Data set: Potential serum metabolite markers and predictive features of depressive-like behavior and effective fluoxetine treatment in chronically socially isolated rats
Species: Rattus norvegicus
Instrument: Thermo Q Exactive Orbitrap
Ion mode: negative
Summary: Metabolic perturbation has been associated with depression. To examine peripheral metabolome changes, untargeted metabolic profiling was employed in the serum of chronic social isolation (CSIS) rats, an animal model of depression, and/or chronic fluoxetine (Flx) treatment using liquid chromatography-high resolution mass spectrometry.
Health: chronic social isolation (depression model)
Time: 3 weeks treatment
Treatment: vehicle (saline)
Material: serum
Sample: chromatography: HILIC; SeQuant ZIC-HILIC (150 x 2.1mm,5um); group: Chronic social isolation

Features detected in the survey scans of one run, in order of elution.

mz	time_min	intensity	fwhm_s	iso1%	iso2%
333.653	7.64	4.8e5	10	-	-
207.051	7.64	3.5e5	60	8	-
327.659	7.64	2.9e5	10	-	-
258.982	7.64	2.6e5	20	-	-
260.980	7.64	2.3e5	23	-	-
409.236	7.64	2.0e5	17	24	-
265.852	7.64	8.4e4	17	-	-
286.977	7.64	8.0e4	20	-	-
254.734	7.64	6.6e4	17	-	-
267.850	7.64	6.6e4	20	-	-
186.944	7.64	6.5e4	20	-	-
228.972	7.64	5.6e4	20	-	-
437.267	7.64	5.5e4	16	-	-
126.032	7.64	5.0e4	20	-	-
191.021	7.64	4.4e4	67	-	-
407.220	7.64	4.2e4	20	-	-
279.756	7.64	3.9e4	13	-	-
275.760	7.64	3.5e4	17	-	-
152.997	7.64	3.2e4	20	-	-
236.057	7.64	2.7e4	16	-	-
200.057	7.64	2.4e4	17	-	-
78.958	7.64	1.9e4	43	-	-
156.068	7.64	1.8e4	63	-	-
142.918	7.64	1.6e4	13	-	-
182.826	7.69	4.7e5	13	-	-
537.162	7.69	3.8e5	17	24	103
513.162	7.69	3.4e5	13	28	90
369.083	7.69	2.3e5	13	-	-
302.682	7.69	1.3e5	20	-	-
306.678	7.69	1.1e5	20	-	-
290.695	7.69	9.5e4	13	-	-
178.845	7.69	9.5e4	20	-	-
180.843	7.69	9.4e4	20	-	-
491.160	7.69	8.4e4	13	-	-
390.023	7.69	8.3e4	20	-	-
288.975	7.69	8.2e4	20	-	-
257.078	7.69	8.1e4	13	-	-
392.020	7.69	7.8e4	17	-	-
184.946	7.69	6.1e4	20	-	-
253.002	7.69	5.8e4	13	-	-
